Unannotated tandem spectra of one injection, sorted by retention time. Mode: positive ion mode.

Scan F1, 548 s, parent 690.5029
n          mz         rel_int
--------------------------------
1          89.065     40
2          115.080    50
3          117.096    100
4          133.091    64
5          157.127    51
6          175.137    98
7          389.250    51
8          447.292    64
9          505.335    42
10         563.377    45

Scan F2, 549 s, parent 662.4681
n          mz         rel_int
--------------------------------
1          89.065     36
2          99.086     35
3          115.080    35
4          117.096    100
5          133.090    75
6          157.126    40
7          175.137    67
8          177.116    39
9          233.180    42
10         389.252    34

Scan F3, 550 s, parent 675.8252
n          mz         rel_int
--------------------------------
1          115.080    33
2          117.095    100
3          133.090    57
4          157.128    42
5          175.138    80
6          177.117    33
7          447.293    45
8          505.333    48
9          563.378    36
10         621.417    33

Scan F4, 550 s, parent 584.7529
n          mz         rel_int
--------------------------------
1          117.096    100
2          133.090    42
3          157.124    32
4          175.138    56
5          233.180    50
6          389.253    75
7          447.296    81
8          505.338    74
9          551.336    34
10         563.380    49

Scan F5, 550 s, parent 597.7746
n          mz         rel_int
--------------------------------
1          117.097    74
2          157.125    30
3          175.138    52
4          389.252    55
5          447.296    52
6          505.337    30
7          563.372    32
8          595.381    100
9          595.722    64
10         596.055    66

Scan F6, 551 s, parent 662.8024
n          mz         rel_int
--------------------------------
1          87.049     43
2          89.065     46
3          99.085     54
4          115.081    50
5          117.096    100
6          133.091    86
7          175.137    84
8          233.179    46
9          389.252    47
10         505.336    45

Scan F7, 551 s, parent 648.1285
n          mz         rel_int
--------------------------------
1          87.050     35
2          89.065     30
3          99.085     36
4          115.079    35
5          117.096    100
6          133.090    60
7          157.127    34
8          175.136    80
9          177.116    42
10         563.370    29

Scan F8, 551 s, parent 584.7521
n          mz         rel_int
--------------------------------
1          115.079    38
2          117.097    90
3          175.136    80
4          233.178    48
5          331.209    44
6          389.251    100
7          435.262    51
8          447.291    83
9          505.338    67
10         563.377    50

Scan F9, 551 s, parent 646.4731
n          mz         rel_int
--------------------------------
1          87.050     46
2          89.066     38
3          99.085     37
4          115.079    61
5          117.096    86
6          133.090    56
7          157.127    41
8          175.137    100
9          177.117    34
10         477.303    32

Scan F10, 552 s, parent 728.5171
n          mz         rel_int
--------------------------------
1          117.095    98
2          175.137    73
3          186.128    39
4          233.178    42
5          389.253    80
6          447.293    100
7          505.336    90
8          563.376    83
9          621.418    70
10         679.461    53

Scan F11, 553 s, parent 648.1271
n          mz         rel_int
--------------------------------
1          89.064     43
2          99.085     46
3          115.081    44
4          117.096    99
5          133.091    55
6          175.137    100
7          233.179    45
8          389.251    42
9          447.295    58
10         563.373    43

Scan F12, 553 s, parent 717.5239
n          mz         rel_int
--------------------------------
1          99.086     29
2          117.096    100
3          157.126    40
4          175.137    82
5          233.177    34
6          389.254    37
7          447.293    51
8          505.334    40
9          563.381    33
10         621.419    31

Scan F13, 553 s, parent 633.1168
n          mz         rel_int
--------------------------------
1          89.065     36
2          115.080    62
3          117.095    100
4          133.091    58
5          157.126    42
6          175.137    61
7          177.116    40
8          233.178    40
9          447.291    49
10         505.330    44

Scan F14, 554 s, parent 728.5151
n          mz         rel_int
--------------------------------
1          117.096    85
2          175.137    62
3          186.128    42
4          233.179    37
5          389.253    82
6          447.293    100
7          505.334    80
8          563.377    68
9          621.420    58
10         679.460    50

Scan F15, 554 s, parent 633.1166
n          mz         rel_int
--------------------------------
1          115.080    36
2          117.096    100
3          133.091    61
4          157.127    46
5          175.136    76
6          233.179    46
7          389.252    53
8          447.294    59
9          505.331    47
10         563.377    36

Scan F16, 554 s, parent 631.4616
n          mz         rel_int
--------------------------------
1          99.085     35
2          115.080    40
3          117.096    100
4          133.090    57
5          175.137    84
6          389.250    56
7          447.292    61
8          505.335    44
9          563.378    43
10         621.416    34

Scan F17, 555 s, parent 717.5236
n          mz         rel_int
--------------------------------
1          115.080    47
2          117.096    100
3          157.126    36
4          175.137    72
5          233.178    43
6          389.252    37
7          447.294    53
8          505.335    30
9          563.375    39
10         713.807    39

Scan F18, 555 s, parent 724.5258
n          mz         rel_int
--------------------------------
1          117.096    100
2          157.126    38
3          175.137    80
4          233.179    38
5          389.254    47
6          447.294    67
7          505.335    51
8          563.377    56
9          621.421    38
10         679.460    34

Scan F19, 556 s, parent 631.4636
n          mz         rel_int
--------------------------------
1          99.085     42
2          117.096    100
3          133.090    48
4          175.137    69
5          233.178    52
6          389.252    60
7          447.294    90
8          505.335    65
9          563.376    50
10         621.416    36

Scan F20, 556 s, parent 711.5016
n          mz         rel_int
--------------------------------
1          87.050     29
2          99.086     38
3          115.080    37
4          117.095    100
5          133.091    67
6          157.127    44
7          175.137    82
8          177.117    39
9          233.176    31
10         667.424    27

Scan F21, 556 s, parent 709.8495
n          mz         rel_int
--------------------------------
1          89.065     37
2          99.086     56
3          115.081    51
4          117.095    100
5          133.091    81
6          157.127    47
7          175.138    86
8          177.117    39
9          233.179    40
10         707.794    36

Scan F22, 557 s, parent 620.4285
n          mz         rel_int
--------------------------------
1          89.066     39
2          117.096    100
3          133.090    52
4          175.137    61
5          233.180    31
6          363.202    34
7          389.252    70
8          447.292    68
9          505.336    52
10         563.376    32

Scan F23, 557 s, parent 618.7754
n          mz         rel_int
--------------------------------
1          115.080    37
2          117.096    100
3          133.090    45
4          175.136    55
5          363.202    30
6          389.254    60
7          447.294    60
8          505.336    58
9          563.379    41
10         595.368    30

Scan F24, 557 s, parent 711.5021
n          mz         rel_int
--------------------------------
1          87.050     28
2          89.065     33
3          99.086     40
4          115.080    42
5          117.096    100
6          133.091    54
7          157.127    38
8          175.137    95
9          177.117    30
10         708.129    26

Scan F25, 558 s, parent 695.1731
n          mz         rel_int
--------------------------------
1          89.065     42
2          99.085     42
3          115.081    48
4          117.095    100
5          133.091    70
6          157.127    36
7          175.138    88
8          177.117    40
9          233.178    41
10         693.446    33

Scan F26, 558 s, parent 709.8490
n          mz         rel_int
--------------------------------
1          99.087     32
2          117.096    100
3          133.089    55
4          157.127    39
5          175.137    68
6          177.116    36
7          233.178    38
8          707.465    65
9          707.792    55
10         708.129    44

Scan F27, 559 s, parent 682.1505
n          mz         rel_int
--------------------------------
1          87.050     29
2          89.066     36
3          99.086     32
4          115.080    37
5          117.096    100
6          133.091    82
7          157.126    40
8          175.137    79
9          177.117    34
10         233.178    43

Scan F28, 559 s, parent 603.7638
n          mz         rel_int
--------------------------------
1          117.096    100
2          133.091    51
3          175.137    79
4          233.179    45
5          377.218    40
6          389.254    77
7          435.260    41
8          447.296    98
9          505.336    65
10         563.379    54

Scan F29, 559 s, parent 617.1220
n          mz         rel_int
--------------------------------
1          117.096    100
2          133.090    36
3          175.137    61
4          389.253    81
5          447.294    81
6          505.334    63
7          563.380    50
8          614.734    53
9          615.069    73
10         615.404    54

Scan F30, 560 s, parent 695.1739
n          mz         rel_int
--------------------------------
1          99.085     43
2          115.079    41
3          117.096    100
4          133.091    54
5          157.127    34
6          175.137    83
7          233.178    33
8          447.297    40
9          505.333    31
10         693.118    27

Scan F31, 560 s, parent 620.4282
n          mz         rel_int
--------------------------------
1          117.096    100
2          133.090    39
3          175.136    68
4          331.212    39
5          363.201    35
6          389.255    80
7          447.295    71
8          505.336    72
9          563.377    56
10         595.370    43

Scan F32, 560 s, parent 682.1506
n          mz         rel_int
--------------------------------
1          87.050     34
2          99.086     40
3          115.080    37
4          117.096    100
5          133.090    60
6          157.127    42
7          175.137    68
8          177.117    39
9          233.179    33
10         505.331    34

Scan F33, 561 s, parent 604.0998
n          mz         rel_int
--------------------------------
1          117.096    82
2          133.091    57
3          175.137    70
4          313.202    44
5          331.213    43
6          389.253    84
7          435.259    43
8          447.294    100
9          505.338    70
10         563.378    70

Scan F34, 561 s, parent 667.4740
n          mz         rel_int
--------------------------------
1          87.050     49
2          89.066     49
3          99.086     39
4          115.081    53
5          117.096    100
6          133.091    81
7          157.127    54
8          175.137    81
9          233.178    49
10         664.439    38

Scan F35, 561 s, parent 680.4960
n          mz         rel_int
--------------------------------
1          89.065     41
2          99.086     46
3          115.080    40
4          117.096    100
5          133.091    81
6          175.138    82
7          233.178    39
8          389.252    35
9          447.295    39
10         505.338    50

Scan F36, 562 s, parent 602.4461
n          mz         rel_int
--------------------------------
1          117.096    73
2          175.137    69
3          233.178    47
4          331.209    49
5          389.253    75
6          447.294    100
7          505.334    82
8          563.379    61
9          600.060    61
10         600.395    66

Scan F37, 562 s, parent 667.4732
n          mz         rel_int
--------------------------------
1          87.050     50
2          89.065     40
3          99.086     41
4          115.080    45
5          117.096    100
6          133.090    53
7          157.127    39
8          175.137    71
9          177.117    35
10         447.289    35

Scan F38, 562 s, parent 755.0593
n          mz         rel_int
--------------------------------
1          117.096    85
2          157.127    38
3          175.137    100
4          233.177    46
5          389.253    58
6          447.295    79
7          505.337    58
8          563.377    57
9          621.419    50
10         679.461    40

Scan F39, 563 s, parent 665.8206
n          mz         rel_int
--------------------------------
1          87.050     34
2          89.065     36
3          117.096    100
4          133.091    65
5          157.126    40
6          175.136    66
7          177.116    44
8          233.178    39
9          447.292    41
10         505.334    35

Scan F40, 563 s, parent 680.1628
n          mz         rel_int
--------------------------------
1          117.095    100
2          133.090    47
3          175.137    69
4          233.179    34
5          389.252    42
6          447.294    48
7          505.336    42
8          563.378    34
9          678.106    57
10         678.441    76

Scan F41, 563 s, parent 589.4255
n          mz         rel_int
--------------------------------
1          117.096    86
2          157.127    33
3          175.137    50
4          233.179    35
5          389.252    86
6          391.231    36
7          447.296    100
8          505.336    69
9          563.376    55
10         565.363    33

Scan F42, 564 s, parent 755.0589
n          mz         rel_int
--------------------------------
1          117.096    100
2          157.126    40
3          175.137    82
4          233.178    49
5          389.252    62
6          447.294    74
7          505.335    66
8          563.377    58
9          621.419    52
10         679.460    41

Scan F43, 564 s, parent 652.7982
n          mz         rel_int
--------------------------------
1          87.050     47
2          99.086     36
3          115.081    41
4          117.096    100
5          133.091    65
6          157.127    48
7          175.138    89
8          233.177    41
9          389.254    40
10         447.290    50

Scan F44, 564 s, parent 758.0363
n          mz         rel_int
--------------------------------
1          117.096    75
2          175.137    71
3          186.128    38
4          389.253    73
5          447.294    100
6          505.336    91
7          563.376    88
8          621.420    72
9          679.460    54
10         737.503    40

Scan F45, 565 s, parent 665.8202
n          mz         rel_int
--------------------------------
1          117.096    100
2          175.137    89
3          389.252    64
4          447.293    91
5          505.336    66
6          563.375    59
7          621.420    58
8          663.433    89
9          663.767    85
10         664.106    65

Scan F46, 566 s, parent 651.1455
n          mz         rel_int
--------------------------------
1          115.080    42
2          117.095    100
3          133.090    50
4          175.137    78
5          233.178    45
6          389.252    55
7          447.293    61
8          505.331    62
9          563.376    42
10         649.426    45

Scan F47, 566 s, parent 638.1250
n          mz         rel_int
--------------------------------
1          99.086     54
2          117.096    100
3          133.091    60
4          157.126    46
5          175.137    91
6          389.251    57
7          447.294    59
8          635.413    48
9          635.663    53
10         635.916    38

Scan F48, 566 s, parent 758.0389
n          mz         rel_int
--------------------------------
1          117.096    83
2          175.137    81
3          389.253    86
4          447.295    99
5          505.335    100
6          563.377    77
7          621.419    88
8          679.462    63
9          737.502    50
10         756.509    82

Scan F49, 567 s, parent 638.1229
n          mz         rel_int
--------------------------------
1          87.049     39
2          117.096    100
3          133.091    45
4          157.125    37
5          175.137    69
6          389.253    56
7          447.295    59
8          505.336    52
9          563.377    43
10         621.421    43

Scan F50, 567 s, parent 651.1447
n          mz         rel_int
--------------------------------
1          117.096    97
2          175.137    68
3          389.252    80
4          447.290    82
5          505.334    79
6          563.371    68
7          621.417    51
8          648.757    100
9          649.091    97
10         649.427    73

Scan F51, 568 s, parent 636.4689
n          mz         rel_int
--------------------------------
1          117.095    100
2          133.091    36
3          157.126    36
4          175.137    72
5          233.178    37
6          389.254    53
7          447.293    74
8          505.335    59
9          621.420    45
10         634.418    36

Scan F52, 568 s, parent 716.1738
n          mz         rel_int
--------------------------------
1          87.050     39
2          89.065     43
3          99.085     42
4          115.081    50
5          117.096    100
6          133.091    75
7          157.127    58
8          175.136    92
9          177.117    41
10         233.178    32

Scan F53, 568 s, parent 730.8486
n          mz         rel_int
--------------------------------
1          87.050     30
2          89.065     29
3          99.085     50
4          115.080    34
5          117.096    100
6          133.090    42
7          157.126    40
8          175.137    68
9          177.116    39
10         727.475    39

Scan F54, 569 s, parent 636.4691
n          mz         rel_int
--------------------------------
1          117.096    90
2          133.091    46
3          175.137    86
4          389.254    75
5          447.294    100
6          505.336    63
7          563.379    56
8          621.421    56
9          634.084    51
10         634.415    58

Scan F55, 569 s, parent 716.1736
n          mz         rel_int
--------------------------------
1          87.049     33
2          89.066     40
3          99.086     58
4          115.080    47
5          117.096    100
6          133.091    72
7          157.127    39
8          175.137    85
9          177.117    45
10         233.178    55

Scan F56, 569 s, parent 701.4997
n          mz         rel_int
--------------------------------
1          89.065     33
2          117.096    100
3          133.091    54
4          157.126    33
5          175.137    68
6          177.117    32
7          233.179    31
8          695.455    33
9          698.454    80
10         698.956    32

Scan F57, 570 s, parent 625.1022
n          mz         rel_int
--------------------------------
1          117.096    78
2          175.137    74
3          319.175    44
4          389.254    86
5          447.293    100
6          505.336    85
7          563.377    60
8          609.386    48
9          621.420    59
10         622.030    90

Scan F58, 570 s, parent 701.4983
n          mz         rel_int
--------------------------------
1          87.050     31
2          99.085     46
3          115.081    34
4          117.096    100
5          133.091    55
6          157.127    33
7          175.137    66
8          177.117    38
9          233.178    32
10         698.455    59

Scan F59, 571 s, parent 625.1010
n          mz         rel_int
--------------------------------
1          117.096    74
2          175.137    60
3          389.255    74
4          447.296    100
5          461.294    37
6          505.338    79
7          563.378    53
8          609.384    39
9          621.421    53
10         622.029    79

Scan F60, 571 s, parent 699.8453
n          mz         rel_int
--------------------------------
1          99.085     44
2          115.081    39
3          117.096    100
4          133.091    69
5          157.127    42
6          175.137    80
7          233.178    50
8          447.292    40
9          697.452    39
10         698.126    39

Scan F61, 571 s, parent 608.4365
n          mz         rel_int
--------------------------------
1          115.080    34
2          117.096    90
3          175.137    67
4          331.212    29
5          389.256    63
6          391.232    36
7          447.295    100
8          505.334    55
9          563.380    52
10         565.363    29

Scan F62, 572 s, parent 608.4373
n          mz         rel_int
--------------------------------
1          117.096    88
2          133.091    33
3          175.137    67
4          389.253    65
5          391.234    31
6          447.294    100
7          449.272    35
8          505.336    62
9          563.380    49
10         565.358    35

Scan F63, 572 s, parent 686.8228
n          mz         rel_int
--------------------------------
1          87.049     33
2          89.065     34
3          99.085     49
4          115.080    42
5          117.096    100
6          133.090    66
7          157.126    34
8          175.137    84
9          233.179    36
10         683.451    36

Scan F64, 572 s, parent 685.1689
n          mz         rel_int
--------------------------------
1          99.085     37
2          115.080    32
3          117.096    100
4          133.091    63
5          157.127    37
6          175.138    69
7          177.116    31
8          233.177    36
9          447.291    32
10         683.448    46

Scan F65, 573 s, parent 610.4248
n          mz         rel_int
--------------------------------
1          117.096    90
2          175.137    70
3          313.202    38
4          389.253    86
5          391.232    40
6          410.261    38
7          439.283    38
8          447.296    100
9          505.335    71
10         563.379    61

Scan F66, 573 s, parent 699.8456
n          mz         rel_int
--------------------------------
1          117.096    88
2          133.091    39
3          175.138    71
4          233.179    37
5          355.073    62
6          447.294    47
7          505.337    45
8          697.456    88
9          697.792    100
10         698.127    71

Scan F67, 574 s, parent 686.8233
n          mz         rel_int
--------------------------------
1          99.086     54
2          115.080    46
3          117.096    100
4          133.091    56
5          157.126    48
6          175.137    82
7          447.293    50
8          505.335    47
9          621.419    45
10         683.442    40

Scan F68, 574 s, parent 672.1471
n          mz         rel_int
--------------------------------
1          99.086     40
2          115.080    34
3          117.096    100
4          133.091    53
5          157.127    39
6          175.137    68
7          177.116    37
8          233.177    34
9          447.291    31
10         669.438    32

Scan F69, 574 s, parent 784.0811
n          mz         rel_int
--------------------------------
1          117.095    100
2          175.137    90
3          389.253    69
4          447.294    90
5          505.336    86
6          563.377    79
7          621.418    67
8          780.850    73
9          781.182    83
10         781.515    70

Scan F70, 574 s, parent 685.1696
n          mz         rel_int
--------------------------------
1          99.085     52
2          117.096    100
3          133.090    52
4          175.137    87
5          389.251    59
6          447.293    74
7          505.332    60
8          682.781    93
9          683.114    78
10         683.445    98

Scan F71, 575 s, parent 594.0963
n          mz         rel_int
--------------------------------
1          117.096    83
2          175.136    62
3          313.202    45
4          389.252    93
5          405.247    53
6          447.293    100
7          463.289    47
8          505.334    79
9          563.376    68
10         579.368    50

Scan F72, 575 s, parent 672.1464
n          mz         rel_int
--------------------------------
1          115.080    38
2          117.096    100
3          133.090    47
4          157.127    36
5          175.137    65
6          233.178    36
7          389.248    36
8          447.292    47
9          505.334    36
10         563.374    40

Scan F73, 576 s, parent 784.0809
n          mz         rel_int
--------------------------------
1          117.096    95
2          175.136    90
3          389.253    71
4          447.294    100
5          505.335    81
6          563.376    82
7          621.417    75
8          679.460    64
9          780.849    59
10         781.182    66

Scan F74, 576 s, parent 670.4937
n          mz         rel_int
--------------------------------
1          117.096    100
2          133.090    52
3          175.137    71
4          389.252    51
5          447.290    59
6          505.334    64
7          563.371    42
8          621.418    40
9          668.437    52
10         668.773    54

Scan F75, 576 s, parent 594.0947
n          mz         rel_int
--------------------------------
1          117.095    65
2          175.137    59
3          313.201    34
4          389.254    82
5          405.247    37
6          447.294    100
7          505.336    80
8          521.332    39
9          563.379    54
10         579.370    42

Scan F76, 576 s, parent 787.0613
n          mz         rel_int
--------------------------------
1          117.096    68
2          175.136    60
3          186.128    50
4          389.252    75
5          447.294    100
6          505.335    96
7          563.376    84
8          621.417    79
9          679.459    69
10         737.499    52

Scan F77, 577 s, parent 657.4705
n          mz         rel_int
--------------------------------
1          99.086     39
2          115.080    40
3          117.095    100
4          133.090    37
5          175.137    66
6          389.255    41
7          447.293    53
8          505.336    45
9          563.379    37
10         621.417    36

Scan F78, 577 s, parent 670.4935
n          mz         rel_int
--------------------------------
1          117.096    100
2          175.137    64
3          389.250    76
4          447.291    86
5          505.333    56
6          563.374    58
7          621.416    55
8          668.106    90
9          668.438    98
10         668.772    62

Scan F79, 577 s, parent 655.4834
n          mz         rel_int
--------------------------------
1          115.080    44
2          117.095    100
3          133.091    47
4          175.137    100
5          233.177    42
6          389.251    63
7          447.293    72
8          505.334    52
9          653.419    59
10         653.763    41

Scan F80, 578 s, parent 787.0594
n          mz         rel_int
--------------------------------
1          117.096    86
2          175.136    68
3          389.253    75
4          447.294    98
5          505.335    100
6          563.376    87
7          621.419    75
8          679.461    75
9          737.500    64
10         785.532    70

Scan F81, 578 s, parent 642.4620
n          mz         rel_int
--------------------------------
1          115.080    44
2          117.095    100
3          133.090    51
4          157.126    43
5          175.136    79
6          419.264    43
7          447.293    45
8          505.334    42
9          639.166    48
10         639.422    86

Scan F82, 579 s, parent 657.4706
n          mz         rel_int
--------------------------------
1          99.085     44
2          117.096    100
3          133.091    44
4          175.137    67
5          389.252    63
6          447.295    73
7          505.336    60
8          563.378    61
9          621.418    49
10         653.410    55

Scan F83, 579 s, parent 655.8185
n          mz         rel_int
--------------------------------
1          117.095    96
2          175.137    85
3          233.178    54
4          389.253    75
5          447.293    93
6          505.337    71
7          563.377    72
8          621.420    59
9          653.422    100
10         653.766    75

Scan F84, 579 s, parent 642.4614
n          mz         rel_int
--------------------------------
1          117.096    100
2          133.091    44
3          157.126    48
4          175.137    80
5          389.252    52
6          447.295    63
7          505.336    51
8          563.379    52
9          621.419    47
10         639.422    66

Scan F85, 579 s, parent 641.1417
n          mz         rel_int
--------------------------------
1          115.080    41
2          117.096    100
3          175.137    67
4          233.178    45
5          389.254    60
6          447.294    64
7          505.336    60
8          563.378    49
9          621.420    44
10         639.420    64

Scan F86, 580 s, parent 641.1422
n          mz         rel_int
--------------------------------
1          117.096    100
2          157.126    41
3          175.137    78
4          389.255    75
5          447.294    81
6          505.335    62
7          563.377    54
8          609.383    42
9          621.419    56
10         639.418    51

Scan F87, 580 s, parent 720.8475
n          mz         rel_int
--------------------------------
1          87.050     34
2          89.065     33
3          99.086     47
4          115.080    31
5          117.095    100
6          133.091    66
7          157.127    45
8          175.136    85
9          177.116    35
10         233.178    50

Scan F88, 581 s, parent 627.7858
n          mz         rel_int
--------------------------------
1          99.086     39
2          117.096    100
3          133.090    38
4          157.125    39
5          175.137    80
6          389.251    59
7          447.293    83
8          505.336    45
9          563.377    42
10         624.750    38

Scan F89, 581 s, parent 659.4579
n          mz         rel_int
--------------------------------
1          117.096    94
2          175.137    62
3          313.202    39
4          389.252    75
5          425.264    41
6          447.296    100
7          505.336    73
8          563.376    64
9          621.417    59
10         653.406    46

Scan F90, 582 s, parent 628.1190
n          mz         rel_int
--------------------------------
1          115.080    40
2          117.096    100
3          157.125    40
4          175.137    73
5          389.253    73
6          447.294    85
7          505.335    65
8          563.377    59
9          621.415    48
10         623.401    39

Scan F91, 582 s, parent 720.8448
n          mz         rel_int
--------------------------------
1          87.050     37
2          115.080    36
3          117.095    100
4          133.091    49
5          157.126    48
6          175.137    83
7          177.116    36
8          233.178    38
9          447.291    41
10         717.474    51

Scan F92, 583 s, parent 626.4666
n          mz         rel_int
--------------------------------
1          117.096    87
2          175.137    73
3          233.178    39
4          389.253    72
5          447.295    100
6          505.335    72
7          563.379    61
8          621.418    57
9          623.397    43
10         624.411    42

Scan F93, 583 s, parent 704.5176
n          mz         rel_int
--------------------------------
1          99.086     48
2          115.080    38
3          117.096    100
4          133.090    64
5          157.126    36
6          175.136    95
7          233.177    45
8          702.129    39
9          702.463    41
10         702.798    58

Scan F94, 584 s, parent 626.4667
n          mz         rel_int
--------------------------------
1          117.096    96
2          175.138    77
3          389.254    69
4          447.295    100
5          505.336    78
6          563.379    69
7          621.419    61
8          623.399    46
9          624.078    67
10         624.412    98

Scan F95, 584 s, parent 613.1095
n          mz         rel_int
--------------------------------
1          117.096    92
2          157.127    44
3          175.137    83
4          233.177    50
5          389.254    99
6          405.250    56
7          447.295    100
8          505.337    97
9          563.377    71
10         579.373    46

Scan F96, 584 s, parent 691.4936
n          mz         rel_int
--------------------------------
1          89.065     36
2          99.085     39
3          115.080    38
4          117.096    100
5          133.091    55
6          157.127    63
7          175.137    86
8          177.117    35
9          233.179    36
10         688.460    47

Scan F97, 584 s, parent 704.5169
n          mz         rel_int
--------------------------------
1          117.096    100
2          133.090    44
3          175.137    83
4          389.250    37
5          447.295    46
6          505.337    48
7          563.374    50
8          702.129    83
9          702.464    98
10         702.797    80

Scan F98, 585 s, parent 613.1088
n          mz         rel_int
--------------------------------
1          117.096    96
2          175.138    63
3          389.253    92
4          405.249    48
5          446.287    44
6          447.295    100
7          505.337    94
8          521.330    43
9          563.379    70
10         579.375    47

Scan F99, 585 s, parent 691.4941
n          mz         rel_int
--------------------------------
1          99.085     35
2          115.080    37
3          117.096    97
4          133.091    55
5          157.127    46
6          175.137    100
7          233.179    36
8          447.292    41
9          505.333    42
10         688.455    36

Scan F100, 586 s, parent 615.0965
n          mz         rel_int
--------------------------------
1          117.095    59
2          175.137    71
3          389.253    78
4          405.248    49
5          417.267    38
6          446.288    42
7          447.293    100
8          463.290    44
9          505.336    84
10         563.380    61

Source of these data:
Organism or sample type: Mus musculus
Acquired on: impact
Health: healthy
Infection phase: post
Time: day 17 post-infection
Material: feces
Method: LC-MS C18 positive ESI, maXis Impact
Treatment: uninfected control
Latitude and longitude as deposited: 32.84 N, 117.26 W
Extract: 50% methanol
Tags: Chagas, fecal, Trypanosoma cruzi
